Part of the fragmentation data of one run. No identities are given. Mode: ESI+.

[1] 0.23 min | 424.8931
382.0232 11
381.0233 100
355.0684 4
337.0469 4
318.7782 4
306.9838 4
302.8315 4
286.7631 5
269.0468 4
267.0219 6
262.8499 5
255.0238 4
254.8248 5
240.9678 5
239.9584 4
234.8992 10
232.8915 25
226.9517 5
216.9174 6
208.8901 4
205.0923 4
199.9849 7
191.0392 13
158.9673 4
135.9759 4
114.8846 5
112.8930 15
96.9307 5

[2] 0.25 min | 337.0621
337.0620 100
280.0577 2
279.0562 10
261.0514 3
235.0698 2
233.0465 2
219.0292 3
217.0601 4
216.9194 3
212.8508 2
208.2543 1
204.0237 14
203.0750 7
190.0060 2
178.0041 1
175.0468 2
172.9816 3
164.9218 1
164.0329 3
162.0475 2
160.0401 2
138.0509 1
133.0063 1
132.0034 4
104.1047 1
96.9220 4
90.9781 3
80.9492 2

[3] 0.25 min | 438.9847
421.0024 3
404.0098 17
403.0074 100
397.9883 3
397.0026 11
390.9794 3
383.0008 3
381.0219 25
380.8738 3
360.9962 3
339.7814 3
337.0315 4
323.0119 3
322.9301 3
259.9418 2
258.8168 5
256.8184 4
211.0177 2
207.0193 4
206.8909 4
196.8624 5
191.0424 4
164.9993 2
164.9241 4
158.9592 3
158.0290 3
98.9194 3
80.9471 9

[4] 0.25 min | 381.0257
381.0250 36
379.1515 3
346.0499 3
337.0337 6
335.0155 3
334.3015 3
333.0444 3
323.0239 4
309.0337 3
276.9520 3
276.8139 3
274.9182 3
262.8456 3
232.8977 3
216.8937 3
208.9052 3
207.0118 6
206.8904 5
203.0527 100
200.8785 3
199.9908 3
196.8622 4
191.0362 3
164.9253 4
138.9049 4
96.9221 6
82.9447 4
80.9470 15

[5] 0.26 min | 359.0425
359.0428 100
333.7808 1
323.1190 1
316.0492 1
315.0506 3
313.0326 1
312.8617 1
302.0359 1
301.0372 5
298.0403 1
287.0549 2
271.0678 1
270.0436 1
269.0457 17
257.0459 3
255.0308 3
236.0815 1
226.0061 1
207.8259 1
204.0202 4
203.0723 1
199.9893 4
175.0420 1
174.0175 1
154.9655 1
132.0021 3
126.9704 1
114.8891 2

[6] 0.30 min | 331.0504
331.0512 100
323.0652 3
306.9477 2
305.0598 8
287.0574 11
269.0427 8
261.0708 5
243.0967 2
243.0609 4
243.0294 3
225.0524 11
217.0299 2
213.0488 3
212.0185 2
211.0759 4
210.9422 2
208.9288 2
207.0412 6
203.0499 6
195.0401 4
183.0403 4
181.0645 7
173.9962 3
172.9830 3
150.9751 2
150.0119 2
149.0657 2
111.9975 3

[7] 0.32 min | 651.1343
651.1302 23
614.0650 1
561.0275 1
522.9605 1
500.9850 2
460.9695 2
438.9765 1
418.9762 2
403.0052 3
397.9795 1
396.9841 1
382.0209 1
381.0304 2
365.0143 1
361.0445 2
360.0455 9
359.0421 55
356.0273 1
355.0248 2
353.8589 1
337.0625 2
317.0799 2
316.0820 8
315.0782 100
287.0575 2
269.0420 5
203.0477 2
156.0552 1

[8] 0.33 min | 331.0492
331.0482 100
305.0593 21
303.0577 6
289.0559 6
288.0558 12
287.0497 17
269.0476 16
261.0740 9
249.0842 5
243.0650 12
233.0345 6
225.0571 4
219.0648 5
215.1055 5
215.0686 6
212.0201 7
211.1041 4
211.0633 6
207.0377 7
199.0720 5
181.0579 5
169.0283 5
162.0466 5
160.0246 5
152.0238 5
147.0222 6
141.8495 6
109.9920 5

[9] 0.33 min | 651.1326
651.1389 19
500.9747 2
497.9265 2
495.1641 2
473.9628 2
462.9591 2
403.0005 5
396.9992 2
375.0130 2
373.0089 2
363.9842 2
361.0593 2
360.0412 12
359.0413 76
357.0334 2
337.0567 5
317.0727 4
316.0806 19
315.0791 100
315.0087 3
283.0749 3
269.0463 5
255.0401 2
219.0224 3
206.0244 2
203.0488 2
162.0448 2
96.9219 2

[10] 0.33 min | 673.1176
673.1172 100
628.9382 4
602.9400 4
528.9679 5
522.9521 4
460.9586 7
454.9545 10
403.0004 4
396.9910 7
381.0250 55
359.0446 8
354.0335 4
353.0302 8
341.9761 6
338.0643 8
337.0622 53
332.0484 5
331.1156 4
331.0442 5
316.0820 23
315.0799 49
309.0356 4
271.0564 4
253.9838 7
233.0469 6
219.0139 4
203.0473 4
147.1107 5

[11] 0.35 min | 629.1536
629.1564 8
611.0092 2
558.8809 2
531.9905 2
478.9408 2
464.0952 2
457.0006 2
449.9921 2
440.9662 1
355.0231 2
353.0407 2
338.0650 14
337.0594 100
336.2681 3
331.0403 2
316.0824 3
315.0770 11
314.8788 2
304.9962 2
300.8666 2
293.9983 2
287.0583 2
279.0489 3
258.9774 4
250.9475 2
235.0726 2
234.9758 2
203.0444 3

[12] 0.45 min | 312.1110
300.9532 41
287.0512 38
277.0961 99
276.0794 32
276.0574 25
253.0552 35
220.9708 36
198.9891 35
182.0433 33
150.0572 100
145.0301 25
134.0329 36
132.1022 68
115.0365 44
86.0933 40

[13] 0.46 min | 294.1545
277.1406 1
276.1414 9
258.1305 2
248.0939 1
247.0936 2
230.1350 1
162.0613 2
161.0605 4
160.0585 100
133.0678 2
132.0636 30
114.0524 3

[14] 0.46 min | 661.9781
661.9745 5
660.0878 6
659.9816 100
628.9081 6
622.0613 17
622.0184 12
593.0309 7
585.9645 6
558.0146 9
546.0466 9
539.9016 6
529.0420 7
525.9408 7
482.9419 7
478.9840 7
446.8644 6
438.8717 6
406.0139 11
403.0043 13
386.7210 6
375.0076 9
371.0096 10
368.9924 7
359.0403 7
315.0778 24
203.0456 11

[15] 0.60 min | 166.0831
131.0482 16
125.9836 5
123.0018 3
121.0831 5
120.0772 100
107.0541 6
103.0530 5
84.9579 11

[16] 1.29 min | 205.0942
205.0949 25
189.0697 7
188.0692 100
159.2029 4
159.0904 38
146.0591 34
144.0776 16
133.0785 7

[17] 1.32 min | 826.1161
783.0413 9
768.8201 7
767.3354 7
712.2755 14
693.9708 7
677.9775 6
644.0057 14
641.8580 6
623.0283 13
622.0286 100
499.0208 6
479.0002 8
394.9782 10
307.2217 6
205.0890 8
203.0894 12
203.0599 8
188.0635 10
128.9509 8

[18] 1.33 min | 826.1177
792.9125 5
753.6564 4
731.1453 6
717.8194 5
716.9932 6
689.8868 6
680.7601 6
646.9436 4
644.0007 8
626.4470 4
623.0300 25
622.1078 7
622.0322 100
612.1115 6
583.1291 9
577.0778 6
539.9981 5
522.9669 4
249.0586 21
207.1085 7
206.0969 15
205.0984 39
205.0638 5
188.0673 38

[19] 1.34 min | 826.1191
771.0652 5
723.8674 6
689.9899 7
660.9510 7
657.7765 5
644.0007 12
623.9800 4
623.0349 8
622.1122 6
622.0275 100
621.9426 6
558.0189 6
540.0240 7
539.9876 5
496.0170 6
476.0011 6
463.0046 5
457.9796 5
351.9584 7
249.0549 5
210.0970 5
206.1039 5
205.0966 46
189.0676 6
188.0688 33
159.0872 8
158.9477 4
146.0591 10

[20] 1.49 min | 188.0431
171.0612 3
170.0580 5
160.0765 5
147.0646 5
146.0572 100
144.0798 15
143.0697 3
135.9402 2
119.0605 2
118.0638 18
96.9360 2

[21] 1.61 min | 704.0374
685.9710 2
658.9061 3
645.9465 2
645.0161 14
644.9200 2
644.0078 100
643.7440 4
643.1082 3
642.6304 2
638.6108 3
633.0493 3
602.0166 3
570.8511 4
570.0216 3
562.7714 3
481.8696 2
348.8487 3
263.9492 2
83.0198 4

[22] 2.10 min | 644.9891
586.9348 36
545.9721 68
517.7532 53
507.1421 64
481.7899 68
468.9032 47
464.9580 60
462.8752 72
452.8669 62
432.1873 77
410.8799 100
399.0314 45
390.7894 89
252.8859 85
224.0329 43

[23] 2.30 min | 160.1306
134.9010 5
117.9311 6
114.1267 100
90.9768 12

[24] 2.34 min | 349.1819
349.1817 100
327.2248 6
304.0087 6
286.9625 9
286.0060 5
282.9054 4
280.9878 7
249.9963 5
223.0733 7
196.8993 4
163.0026 9
143.1151 7
142.9476 7
80.9472 12

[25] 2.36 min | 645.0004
614.3312 34
598.8250 70
598.0955 30
582.1193 34
574.0571 39
550.8572 41
546.7160 42
542.7933 52
503.9459 37
458.7260 37
402.8732 45
398.9201 34
283.9509 100

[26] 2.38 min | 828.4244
828.4249 100
825.5969 37
825.0829 52
820.1975 66
814.6771 60
793.6654 52
778.9955 63
753.8956 38
730.8433 32
726.7409 37
707.3671 74
654.7012 32
644.0132 69
609.2245 38
585.2668 44
575.6422 34
515.2349 34
462.8743 32
345.1235 54
342.8430 32
333.1465 38
318.8748 39
313.1833 34
259.1582 32
226.1177 34
213.0800 38
195.0681 48
129.1000 43

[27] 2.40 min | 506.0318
506.0304 100
502.9337 26
497.0422 34
488.2604 33
485.0821 23
482.2548 22
478.2725 32
473.7589 27
473.2476 27
471.2791 27
459.2444 32
444.2926 27
429.7725 28
429.6710 28
416.2437 69
395.2090 21
380.8873 21
375.2421 29
372.9822 22
334.1943 30
227.1165 21
148.0791 26
147.1076 24
147.0796 25
129.1035 46
120.9873 20
111.0755 26
102.0555 32

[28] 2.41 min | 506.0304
506.0256 84
504.3436 24
502.5942 26
502.2653 37
501.7757 100
501.5269 24
489.3149 26
488.9193 26
488.3231 24
488.2587 43
482.9134 30
459.9109 29
442.8887 28
430.2742 24
427.4886 25
376.9480 25
347.9745 27
327.6792 23
308.8350 26
304.6758 35
244.9884 24
224.0893 25
194.1043 28
159.0864 55
129.1027 40
111.0734 30
104.0588 28
102.0550 32

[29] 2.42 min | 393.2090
393.2067 100
367.9677 5
365.0262 12
329.9988 6
328.1197 6
324.9864 11
317.0919 6
311.9690 11
309.6891 8
307.9821 7
274.9014 9
270.9555 9
270.9038 5
174.0450 8
114.0365 6
113.0339 6

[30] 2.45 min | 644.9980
609.0197 89
554.1617 58
540.9255 71
539.0518 47
510.9365 91
503.0259 100
494.9291 67
482.9791 64
463.9149 47
443.3262 56
435.0160 42
404.8042 49
295.0539 44
233.0760 78

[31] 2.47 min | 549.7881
549.7855 100
547.3588 3
542.3256 3
533.7856 3
517.0303 3
516.2217 3
472.7355 3
454.1887 3
435.1646 4
430.8832 3
430.2461 3
401.1606 3
368.1279 4
338.1492 3
324.1434 6
297.1511 4
296.1505 14
288.2062 4
228.0984 3
201.1845 3
199.1736 3
175.1198 6
170.0550 4
160.0943 6
159.0905 6
158.9043 3
110.0701 10
89.0591 4

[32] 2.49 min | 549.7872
549.7874 100
545.5217 3
541.7869 3
538.0355 4
537.7750 8
516.3074 3
507.7488 4
493.9874 3
474.0335 3
465.4998 3
461.9913 4
442.2200 3
435.1882 4
392.9395 4
363.0175 3
359.1736 5
357.4157 4
347.1549 3
325.1438 3
324.1474 8
296.1508 12
288.2382 3
279.1161 5
278.1888 3
272.0355 4
195.0828 4
175.1171 3
110.0692 13

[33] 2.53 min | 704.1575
667.0070 8
646.0281 9
645.0140 22
644.0102 100
600.3130 5
599.9951 10
585.9686 7
567.9493 4
564.8339 6
553.7178 5
544.9194 4
522.2625 5
483.2553 5
463.7455 9
449.2786 8
436.8153 7
420.8385 9
419.7298 5
408.0472 7
353.1440 5
351.2076 7
309.9500 8
292.1167 8
275.0775 7
228.1384 15
204.0811 7
201.1197 9
155.0867 12

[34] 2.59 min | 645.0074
642.1053 75
629.3423 69
622.0916 36
606.9092 58
565.9924 100
549.0507 33
532.9375 64
532.8865 36
524.4845 36
498.8885 36
455.0900 62
436.8964 89
418.9662 31
403.7592 60
265.9408 40

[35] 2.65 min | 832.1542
773.0817 7
770.4431 10
726.4062 10
715.2003 7
693.8660 10
681.9783 6
666.8671 8
663.0123 14
645.0070 7
644.0112 14
594.7573 11
533.2284 6
514.8488 6
463.4205 12
439.1082 9
434.0683 13
423.9647 9
376.9233 8
370.9868 9
225.1448 13
212.1338 9
211.1285 100
211.0896 11
210.1109 9
209.1109 10
207.7793 10
204.0773 10
188.1098 9

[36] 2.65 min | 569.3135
569.3118 100
513.1977 7
506.1101 8
485.0475 9
479.8983 5
475.9850 9
453.2648 6
447.0018 6
428.8240 8
427.8345 11
333.8600 6
329.8194 13
327.9771 8
320.6771 9
197.1241 7
189.1176 8

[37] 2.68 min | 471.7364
462.7250 9
453.1730 6
435.1809 11
425.1615 6
399.9593 8
397.6921 11
397.1827 20
393.4498 10
375.1724 9
349.1497 8
341.1368 7
340.6807 6
334.1526 8
325.1444 14
324.1479 26
312.1117 6
299.1079 7
297.1630 5
296.1428 20
283.1273 5
251.1247 6
245.1818 10
225.0998 5
195.1682 7
170.0615 6
133.1026 11
132.0998 76
86.0963 100

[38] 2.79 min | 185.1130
185.1135 100
181.1233 15
179.9799 9
166.0310 18
163.0030 8
145.1025 15
142.9408 7
139.0057 8
114.9596 5
114.9393 5
84.9593 7
75.0245 8

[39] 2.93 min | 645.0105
645.0193 100
643.3341 26
588.7700 24
565.1801 26
554.7672 27
540.2317 33
509.9612 34
479.0138 21
432.8912 23
428.7893 26
425.1308 22
409.1866 33
332.9635 30
316.8503 33
316.1336 43
304.9907 32

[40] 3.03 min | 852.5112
852.5184 100
834.7302 10
796.0296 12
788.7201 9
772.1367 8
767.7784 10
714.6796 10
700.9653 9
667.7939 11
644.8266 6
643.8910 7
600.8312 9
556.8846 10
464.7491 6
459.0895 8
376.8346 8
355.0357 7
345.9514 9
317.0869 11
310.9206 11
270.9876 11
264.9515 12
235.1341 8
233.0834 14
216.9184 10
196.0605 11
158.9632 9
120.9856 9

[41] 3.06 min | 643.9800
641.4882 87
609.1582 55
602.0287 100
597.2018 62
586.9849 36
584.9672 53
581.0338 45
578.8062 43
524.0735 38
503.7970 64
499.3690 58
496.8665 57
452.8557 53
440.2544 57
433.3145 42
379.2933 66
370.8544 57
342.9728 47
338.9238 38
329.2294 60
327.1625 34
323.1767 60
307.1871 36
268.8788 34
251.1840 38
216.9129 45
214.0247 47
105.0871 30

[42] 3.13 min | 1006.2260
1002.4612 9
929.9141 6
918.8286 5
905.3688 8
900.1135 13
896.8204 6
868.5952 4
823.9797 5
810.7308 5
791.0694 6
666.6837 7
648.8973 5
646.0130 9
645.0129 12
644.0692 6
644.0107 100
643.9243 8
630.7685 5
620.8292 6
518.0114 7
506.8855 7
477.9691 4
469.6955 8
352.1528 8
296.8693 7
189.1210 7
129.1039 10
86.0963 5

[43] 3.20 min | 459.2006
457.2048 4
435.1689 7
423.0104 5
418.7883 6
398.8229 6
398.7465 5
336.8529 9
321.9368 17
319.1710 4
306.1154 5
286.9475 5
284.1747 24
283.1683 100
265.1569 18
254.1186 8
242.1182 12
241.1204 9
228.0995 7
226.8951 6
223.1080 17
195.0846 7
179.0820 11
159.0254 9

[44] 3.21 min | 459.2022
459.2053 31
455.1710 7
415.8551 6
401.0042 9
355.0472 22
353.8599 9
339.8789 13
315.1443 7
290.8805 10
285.1603 10
284.1664 29
283.1677 100
268.1381 8
265.1556 51
260.9532 10
242.1222 10
241.1184 9
240.1174 13
237.1636 17
230.8418 5
223.1035 20
208.0826 9
141.0196 6

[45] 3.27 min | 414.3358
414.3327 100
367.1580 7
355.0324 11
341.3750 6
314.2058 5
308.0020 11
267.0938 8
251.9505 6
251.1237 5
226.9721 6
219.9141 6
192.9962 9
161.1299 7
81.0693 5

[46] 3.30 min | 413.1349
413.1331 12
378.0235 5
335.4086 6
316.9854 11
309.0141 7
272.9671 5
183.0551 7
175.0334 7
142.9359 100

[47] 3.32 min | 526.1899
485.1267 7
484.1690 11
467.1578 7
466.1515 8
443.2418 6
443.1403 100
442.1675 8
438.1662 6
425.1253 36
422.8696 7
407.1226 21
405.0432 7
363.1733 8
330.1485 10
309.1591 9
260.2196 10
258.8034 7
256.9889 11
236.9368 7
232.9095 8
222.8675 7
218.9393 15
214.9588 15
185.0967 13
157.1068 12
136.9159 6
122.0621 15
80.9459 21

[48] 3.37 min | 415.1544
415.1495 20
413.1361 7
397.1981 4
373.1834 4
353.1741 5
336.1398 4
322.2552 4
317.2103 8
292.9076 6
253.1889 6
253.0980 3
244.8547 3
234.1857 4
222.9159 6
202.1694 4
185.1049 6
158.0749 4
149.1256 7
142.9373 100
125.1201 5
85.0284 5

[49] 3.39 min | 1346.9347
1343.4125 31
1340.6248 32
1340.4203 38
1339.8969 59
1338.6920 42
1327.7218 31
1307.0643 28
1305.7170 73
1305.3422 32
1304.6841 35
1294.2190 40
1283.9346 37
1282.2916 39
1281.6884 31
1264.7781 49
1259.4545 42
1241.8124 40
1233.2410 30
1225.2858 33
1223.9359 29
1194.8971 30
1176.8079 32
1098.6176 28
811.1700 34
414.4302 52
366.1358 32
292.0979 100
274.0894 75

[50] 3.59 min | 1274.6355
1274.6416 100
1259.6490 16
1255.1150 13
1252.8239 14
1236.9613 13
1220.7780 17
1214.5858 16
1182.8046 17
1151.8776 16
813.9227 16
462.2197 23
373.1363 16
358.1694 15
300.1924 19
277.1084 17
274.0852 14
244.0932 15
240.1282 16
204.0836 15
159.0935 17
147.0738 15
136.0740 22
129.1003 35
119.0795 13
101.0687 17
86.0962 43
84.0796 24
84.0439 38

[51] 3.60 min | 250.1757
250.1787 100
237.1007 6
206.9323 4

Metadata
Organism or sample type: Homo sapiens
Mass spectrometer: maXis
Preparation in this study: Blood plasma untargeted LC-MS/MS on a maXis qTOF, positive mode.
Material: blood plasma
Clinical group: after antibiotics
Method: LC-MS/MS positive mode maXis
Time: 030 min after dosing
Treatment: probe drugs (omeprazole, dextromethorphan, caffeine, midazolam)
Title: INN - Drug Metabolism Blood
Repository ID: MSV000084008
